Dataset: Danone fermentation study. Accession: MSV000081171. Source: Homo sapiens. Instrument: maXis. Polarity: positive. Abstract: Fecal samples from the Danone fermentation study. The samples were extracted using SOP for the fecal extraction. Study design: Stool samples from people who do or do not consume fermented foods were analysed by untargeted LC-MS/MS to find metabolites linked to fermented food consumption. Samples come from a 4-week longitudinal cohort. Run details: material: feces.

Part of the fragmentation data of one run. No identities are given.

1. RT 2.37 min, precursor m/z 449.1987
Major (> 20 %): 449.1935
Minor (≤ 20 %): 139.0578, 147.1105, 177.1145, 192.0231, 215.1358, 217.0787, 239.1278, 241.1406, 245.0160, 257.1383, 263.1016, 266.1437, 267.1554, 313.1044, 316.2148, 332.1009, 435.2203

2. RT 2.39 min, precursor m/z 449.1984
Major (> 20 %): 449.1962
Minor (≤ 20 %): 83.0458, 99.9889, 139.0594, 148.0840, 181.0436, 195.0334, 267.1553, 279.1074, 281.0736, 333.9462, 359.0504, 369.1781, 396.2259, 428.2319, 429.2163, 435.2143, 446.2450

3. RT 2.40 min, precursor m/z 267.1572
Major (> 20 %): 267.1558
Minor (≤ 20 %): 91.0535, 113.0608, 142.0755, 162.0937, 166.0390, 167.0780, 171.0801, 172.0841, 187.0407, 191.1090, 193.0396, 221.1117, 249.1562, 250.1430, 251.2005, 262.1014, 263.0789

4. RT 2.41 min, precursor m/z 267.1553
Major (> 20 %): 267.1558
Minor (≤ 20 %): 105.0319, 117.0931, 141.0202, 142.1364, 162.1322, 179.0610, 181.0800, 205.0500, 208.9767, 215.0215, 222.1065, 224.9520, 225.1234, 236.0219, 239.0276, 239.0805, 265.1114

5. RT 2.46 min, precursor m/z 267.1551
Major (> 20 %): 267.1562
Minor (≤ 20 %): 112.0917, 155.0400, 157.0622, 164.0700, 181.1305, 182.0117, 198.0686, 204.0819, 215.0266, 223.0721, 231.9488, 249.1088, 249.1473, 250.1845, 251.1370, 264.2012, 265.1206

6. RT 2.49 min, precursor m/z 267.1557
Major (> 20 %): 267.1579
Minor (≤ 20 %): 109.0634, 113.9634, 119.0724, 122.0497, 129.0963, 161.1304, 168.1106, 192.0662, 195.0564, 207.0989, 209.1133, 231.0784, 235.0929, 244.1467, 247.0262, 249.1179, 249.1457

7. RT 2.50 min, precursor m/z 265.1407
Major (> 20 %): 207.0985, 265.1420
Minor (≤ 20 %): 100.0169, 110.0066, 121.0137, 123.0858, 125.0590, 125.0938, 141.0699, 154.9814, 157.0142, 178.9993, 189.1621, 191.0543, 218.0872, 224.0988, 247.1066, 263.2079

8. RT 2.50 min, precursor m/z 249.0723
Major (> 20 %): 249.0746
Minor (≤ 20 %): 123.0834, 148.0820, 160.0529, 173.0835, 175.0218, 176.0698, 188.0509, 207.0528, 213.0411, 213.1105, 217.0875, 225.0888, 226.9534, 229.1056, 231.0510, 238.0676, 246.0993

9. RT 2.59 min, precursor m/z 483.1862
Major (> 20 %): 481.2615
Minor (≤ 20 %): 143.1094, 184.0669, 205.0836, 207.1035, 208.1046, 219.1005, 239.0896, 266.1373, 267.1524, 285.0658, 303.1207, 304.1234, 305.1053, 327.0794, 348.0973, 445.1335, 474.2514

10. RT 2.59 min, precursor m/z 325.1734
Major (> 20 %): 136.0745, 164.0689, 182.0818
Minor (≤ 20 %): 84.9213, 95.0522, 137.0936, 140.0455, 156.9928, 157.0586, 164.1179, 183.0853, 229.0666, 238.0782, 289.1520, 292.1147, 296.0974, 306.2249, 323.1424

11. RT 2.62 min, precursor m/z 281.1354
Major (> 20 %): 281.1356
Minor (≤ 20 %): 117.0553, 122.0554, 139.0349, 158.9973, 161.0596, 191.1360, 194.0823, 205.0980, 218.1137, 219.1121, 231.0424, 237.1571, 250.0243, 251.1277, 264.1661, 265.0142, 276.0468

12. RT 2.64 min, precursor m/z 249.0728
Major (> 20 %): 207.0593, 249.0761
Minor (≤ 20 %): 117.0896, 131.0007, 136.0434, 137.0763, 160.0735, 163.0277, 167.0259, 171.0827, 188.0678, 191.0765, 198.0795, 202.0861, 204.0999, 217.0789, 230.0676, 231.1287

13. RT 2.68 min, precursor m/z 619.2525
Major (> 20 %): 311.1490, 337.1027, 349.1067, 365.1342, 619.2546
Minor (≤ 20 %): 111.0421, 147.1196, 163.0775, 203.0574, 268.1121, 277.0661, 307.1445, 315.1318, 414.0064, 473.2175, 538.6176, 540.0007, 616.5541

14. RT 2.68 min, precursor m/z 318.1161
Major (> 20 %): 149.0571, 150.0624, 151.0634
Minor (≤ 20 %): 81.0663, 140.1281, 155.0591, 169.0847, 191.0423, 192.9975, 193.0488, 210.0996, 221.1242, 245.0398, 245.0779, 247.1326, 284.1991, 287.1090, 301.1187

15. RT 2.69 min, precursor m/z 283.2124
Major (> 20 %): 112.0852, 283.2115
Minor (≤ 20 %): 113.0842, 123.0405, 124.0468, 137.0951, 139.0341, 153.0878, 156.0106, 169.1263, 179.1142, 197.0121, 225.0810, 245.2220, 251.1292, 255.1053, 265.1913, 270.9833

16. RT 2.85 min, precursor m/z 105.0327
Major (> 20 %): 105.0328
Minor (≤ 20 %): 77.0378, 95.0499

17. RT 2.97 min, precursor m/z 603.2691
Major (> 20 %): 245.0698, 263.0814, 415.1632, 416.1672
Minor (≤ 20 %): 209.0484, 227.0591, 264.0838, 417.1642, 433.1711

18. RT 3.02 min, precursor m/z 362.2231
Major (> 20 %): 89.0581, 102.0649, 133.0867, 163.0742, 177.1096
Minor (≤ 20 %): 80.0530, 105.0327, 117.0885, 124.0831, 146.0300, 146.0891, 155.0969, 164.0767, 164.1006, 178.0612, 183.7989, 231.1778, 268.0963

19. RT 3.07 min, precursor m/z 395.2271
Major (> 20 %): 89.0583, 133.0854, 177.1126, 188.1016, 199.1299, 221.1420
Minor (≤ 20 %): 87.0452, 144.0726, 155.0677, 166.0877, 175.0938, 177.0918, 179.0087, 210.1206, 225.0758, 263.1584, 265.1615, 393.2271

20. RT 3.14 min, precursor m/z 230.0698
Major (> 20 %): 105.0326, 149.0587, 150.0626, 197.0115, 215.0226, 230.0694
Minor (≤ 20 %): 77.0372, 95.0466, 106.0362, 160.9906, 163.0272, 179.0013, 181.0376, 198.0162, 207.0527, 212.0996, 216.0276, 225.0642

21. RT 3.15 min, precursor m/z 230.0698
Major (> 20 %): 105.0325, 149.0592, 197.0121, 215.0233, 230.0700
Minor (≤ 20 %): 77.0365, 95.0478, 106.0352, 150.0631, 160.9908, 163.0269, 179.0012, 181.0373, 207.0538, 212.1012, 216.0239, 225.0637

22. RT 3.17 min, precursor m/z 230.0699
Major (> 20 %): 105.0326, 150.0627, 197.0113, 215.0211, 230.0696
Minor (≤ 20 %): 77.0364, 106.0373, 145.0182, 149.0593, 151.0649, 160.9911, 163.0255, 179.0001, 181.0374, 207.0522, 212.0989, 216.0256, 225.0633

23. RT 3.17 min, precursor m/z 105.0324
Major (> 20 %): 105.0327
Minor (≤ 20 %): 77.0379, 78.0405, 95.0477

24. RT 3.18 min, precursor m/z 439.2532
Major (> 20 %): 233.0778
Minor (≤ 20 %): 89.0583, 133.0858, 166.0892, 188.1037, 230.0744, 282.0985, 283.0216

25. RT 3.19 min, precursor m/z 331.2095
Major (> 20 %): 149.0585, 331.2093
Minor (≤ 20 %): 105.0318, 133.0612, 150.0633, 163.0766, 191.0710, 209.0796, 210.0849, 226.0757, 230.0717, 262.1135, 279.1960, 297.2083, 301.1182, 312.1439, 329.1381, 329.1952

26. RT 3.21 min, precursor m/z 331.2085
Major (> 20 %): 149.0586, 331.2072
Minor (≤ 20 %): 105.0276, 133.0643, 150.0596, 163.0741, 169.0772, 188.0567, 191.0707, 209.0837, 230.0565, 237.1583, 239.1136, 269.1148, 301.1219, 311.1248, 329.1520, 329.1868

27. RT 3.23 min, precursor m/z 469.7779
Major (> 20 %): 89.0582, 133.0838, 177.1126, 210.1149, 221.1391, 232.1264, 233.0795, 254.1398, 261.1019, 276.1558, 298.1718, 450.2770, 461.2704, 461.7696, 467.2591
Minor (≤ 20 %): 105.0323, 344.1753, 462.2806

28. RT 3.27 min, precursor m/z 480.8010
Major (> 20 %): 89.0584, 133.0862, 166.0900, 177.1129
Minor (≤ 20 %): 87.0424, 90.0627, 102.0638, 144.0783, 155.0982, 188.1021, 210.1181, 221.1373, 245.1543, 265.1617, 309.1911, 472.2942, 478.2132, 478.2715

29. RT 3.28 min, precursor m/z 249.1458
Major (> 20 %): 249.1441
Minor (≤ 20 %): 83.0464, 85.0760, 95.0443, 105.0336, 107.0808, 123.0813, 149.0617, 149.0954, 151.0263, 173.0500, 183.1339, 198.0596, 205.1399, 206.1763, 215.0196, 230.9873, 247.0339

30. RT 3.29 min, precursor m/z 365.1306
Major (> 20 %): 365.1335
Minor (≤ 20 %): 133.0795, 135.0781, 153.0870, 197.0182, 199.1130, 229.0665, 233.0729, 237.0801, 259.1279, 279.0144, 288.1495, 289.1787, 322.0285, 345.2135, 355.1145, 363.1938, 363.2177

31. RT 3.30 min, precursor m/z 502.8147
Major (> 20 %): 89.0582, 133.0845, 166.0891, 177.1108, 188.1038, 243.1562
Minor (≤ 20 %): 80.0530, 87.0426, 131.0697, 134.0888, 178.1143, 199.1227, 209.0681, 210.1155, 221.1399, 254.1452, 307.1408, 501.2597

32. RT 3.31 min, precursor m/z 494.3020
Major (> 20 %): 89.0588, 133.0824, 155.0977, 177.1108
Minor (≤ 20 %): 87.0427, 102.0686, 111.0720, 124.0811, 193.0988, 221.1345, 232.1289, 233.0811, 239.1412, 243.1452, 255.0893, 265.1679, 303.0276, 475.1932

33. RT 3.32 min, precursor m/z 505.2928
Major (> 20 %): 89.0572, 133.0852, 177.1135, 188.1048, 221.1375, 233.0793, 505.2937
Minor (≤ 20 %): 87.0415, 90.0613, 133.0553, 144.0707, 166.0892, 210.1088, 226.1270, 265.1639, 285.0624, 293.1672, 502.8083

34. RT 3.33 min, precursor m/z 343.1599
Major (> 20 %): 105.0326, 163.0747, 343.1629
Minor (≤ 20 %): 106.0362, 132.0988, 149.0614, 156.0645, 164.0783, 172.9542, 177.1139, 202.1234, 232.1111, 309.1846, 315.1679, 325.1558, 327.1517, 336.7109, 341.1462

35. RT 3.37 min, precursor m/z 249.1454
Major (> 20 %): 249.1460
Minor (≤ 20 %): 105.0295, 115.0528, 123.0360, 129.0551, 134.0610, 148.1107, 161.1044, 173.0949, 197.0148, 205.1140, 206.1903, 207.0651, 208.0871, 229.1039, 233.1895, 237.0631, 241.0694

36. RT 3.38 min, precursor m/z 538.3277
Major (> 20 %): 89.0580, 133.0851, 155.0999, 177.1116, 199.1249, 221.1372
Minor (≤ 20 %): 102.0680, 124.0783, 146.0931, 190.1173, 243.1504, 265.1667, 309.1989, 337.1020, 498.4914, 507.4903, 527.3105, 535.2892

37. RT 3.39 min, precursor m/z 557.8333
Major (> 20 %): 89.0575, 102.0658, 133.0844, 144.0777, 166.0893, 177.1137, 187.1054, 210.1179, 221.1339, 232.1318, 298.1729, 549.3186, 549.8235
Minor (≤ 20 %): 188.1014, 254.1240, 349.1994, 549.2132, 556.1924

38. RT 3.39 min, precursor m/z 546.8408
Major (> 20 %): 89.0588, 337.1045
Minor (≤ 20 %): 125.0997, 133.0850, 144.0731, 155.1032, 177.1120, 188.1002, 199.0963, 210.1165, 221.1385, 233.0802, 254.1449, 265.1656, 338.1095, 353.2203, 538.3412, 545.3270

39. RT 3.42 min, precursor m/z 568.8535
Major (> 20 %): 89.0583, 133.0844, 177.1128, 184.0742, 221.1385, 232.1273, 254.1424
Minor (≤ 20 %): 90.0595, 144.0773, 166.0911, 188.1039, 199.1239, 208.1355, 257.1010, 261.1007, 265.1596, 353.2164, 567.3001

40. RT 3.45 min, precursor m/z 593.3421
Major (> 20 %): 89.0573, 133.0850, 144.0772, 166.0875, 177.1120, 199.1235, 221.1407, 232.1285, 243.1512, 343.1683, 591.3583, 593.3380
Minor (≤ 20 %): 134.0892, 188.1066, 265.1661, 345.1820, 590.8782, 591.3190

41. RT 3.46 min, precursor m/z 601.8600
Major (> 20 %): 89.0589, 133.0851, 177.1097, 289.1079, 593.3408, 593.8421, 599.3251, 599.8914, 601.8598
Minor (≤ 20 %): 124.0811, 221.1391, 235.1343, 283.1762, 287.1373, 290.1059, 391.1522, 590.8652, 600.2967

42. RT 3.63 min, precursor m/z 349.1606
Major (> 20 %): 349.1593
Minor (≤ 20 %): 105.0313, 112.8407, 120.0799, 125.0950, 127.0737, 135.0939, 167.1172, 203.0946, 211.0669, 213.0770, 216.0303, 222.0914, 239.1823, 243.0277, 339.1040, 347.0427, 347.1794

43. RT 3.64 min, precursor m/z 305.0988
Major (> 20 %): 303.1609, 305.0985
Minor (≤ 20 %): 79.1128, 83.0839, 96.0805, 123.0800, 132.9881, 147.0956, 149.0973, 180.1026, 190.1354, 198.1119, 221.9657, 223.1635, 225.1068, 256.1646, 272.8807, 285.1237

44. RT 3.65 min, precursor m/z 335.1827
Major (> 20 %): 335.1842
Minor (≤ 20 %): 105.0329, 149.0602, 150.0629, 151.0639, 162.0660, 163.0712, 171.0677, 195.0808, 197.0150, 198.0207, 205.1684, 211.0258, 222.1432, 291.2125, 305.6931, 333.1518, 333.2084

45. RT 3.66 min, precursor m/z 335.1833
Major (> 20 %): 335.1841
Minor (≤ 20 %): 105.0347, 106.0349, 106.9816, 149.0594, 150.0634, 170.1720, 199.1275, 233.0799, 241.1049, 245.0296, 271.2051, 305.0968, 319.2299, 333.1685, 333.2455, 333.2950, 333.6576

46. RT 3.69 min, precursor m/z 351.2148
Major (> 20 %): 351.2145
Minor (≤ 20 %): 83.0836, 93.0702, 119.0821, 133.0284, 157.0615, 193.0773, 203.0676, 209.0708, 251.0816, 267.0946, 275.1240, 291.1164, 298.1599, 333.2083, 341.1552, 349.1707, 349.1883

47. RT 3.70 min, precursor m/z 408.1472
Major (> 20 %): 233.0293, 389.2657, 391.2327, 408.1469
Minor (≤ 20 %): 123.0458, 160.9956, 179.0025, 179.0492, 194.0982, 202.0540, 221.1352, 234.0314, 267.0550, 286.0767, 293.1493, 323.0585, 353.2416, 390.2795

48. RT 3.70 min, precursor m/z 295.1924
Major (> 20 %): 99.0788, 132.0538, 149.1370, 197.1185, 205.0969, 209.1163, 211.0764, 237.0930, 253.1240, 276.1338, 277.2198, 280.1546, 293.1706, 295.1947
Minor (≤ 20 %): 160.9885, 187.0279, 199.0788, 251.1573

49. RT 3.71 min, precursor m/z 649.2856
Major (> 20 %): 287.1387, 319.1674, 335.1819, 337.1043, 338.1060
Minor (≤ 20 %): 133.0852, 136.0771, 245.1237, 259.1444, 288.1457, 320.1649, 333.0964, 335.1212, 336.1875, 337.1942, 339.1128, 606.2999, 617.2675

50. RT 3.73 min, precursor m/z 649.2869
Major (> 20 %): 319.1641, 335.1812, 337.1054, 338.1070
Minor (≤ 20 %): 140.0676, 149.0625, 283.1736, 287.1393, 313.1183, 320.1699, 333.0948, 335.1262, 339.1077, 432.1908, 573.2707

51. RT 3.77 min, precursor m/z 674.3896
Major (> 20 %): 424.2232, 549.3033, 674.3890
Minor (≤ 20 %): 81.0313, 210.1131, 231.1163, 257.1260, 335.1930, 337.1013, 343.1526, 349.1799, 362.1709, 365.1354, 365.2034, 423.2063, 550.3071, 551.3082, 672.3743

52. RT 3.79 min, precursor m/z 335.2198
Major (> 20 %): 149.0592, 150.0617, 333.1689, 335.2207
Minor (≤ 20 %): 85.0674, 87.0428, 95.0484, 97.0219, 105.0318, 112.1285, 123.1154, 149.0119, 169.9937, 186.1277, 199.1165, 219.1724, 277.1793, 317.1786

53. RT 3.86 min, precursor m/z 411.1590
Major (> 20 %): 149.0975, 411.1630
Minor (≤ 20 %): 93.0667, 127.1151, 149.0611, 150.0972, 161.0950, 163.0798, 216.1543, 217.0278, 237.0424, 266.0697, 291.1091, 294.2175, 296.1002, 313.0571, 351.1555, 409.2487

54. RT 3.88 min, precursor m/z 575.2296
Major (> 20 %): 261.1094, 337.1045
Minor (≤ 20 %): 338.1065, 339.1137, 365.1360

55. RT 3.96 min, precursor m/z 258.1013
Major (> 20 %): 105.0310, 163.0742, 164.0785, 179.0024, 197.0114, 197.0822, 215.0216, 258.1020
Minor (≤ 20 %): 106.0353, 160.9905, 165.0824, 166.0583, 180.0057, 191.0601, 206.0854, 209.0730, 233.0349, 240.1295

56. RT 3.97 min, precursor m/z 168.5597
Major (> 20 %): 105.0330, 157.0507, 166.0568
Minor (≤ 20 %): 112.9879, 115.0092, 130.9732, 133.0977, 135.0582, 142.9853, 148.9878, 149.0107, 164.9889, 166.9967

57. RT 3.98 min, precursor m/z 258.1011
Major (> 20 %): 179.0011, 197.0112, 197.0831, 215.0219, 258.1013
Minor (≤ 20 %): 105.0328, 106.0363, 117.0890, 118.0936, 145.0686, 160.9894, 163.0745, 164.0781, 191.0582, 206.0872, 209.0676, 233.0382, 240.1314

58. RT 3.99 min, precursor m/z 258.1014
Major (> 20 %): 163.0751, 179.0016, 197.0112, 197.0811, 215.0226, 258.1014
Minor (≤ 20 %): 105.0324, 106.0358, 117.0909, 145.0690, 160.9902, 164.0778, 191.0582, 198.0152, 206.0881, 209.0670, 216.0259, 240.1313

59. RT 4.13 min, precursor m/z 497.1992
Major (> 20 %): 259.0932, 261.1091, 497.1980
Minor (≤ 20 %): 117.0668, 175.1113, 193.1241, 257.1178, 260.0993, 262.1135, 317.1363, 377.1595, 437.1835

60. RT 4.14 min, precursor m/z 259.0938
Major (> 20 %): 259.0937
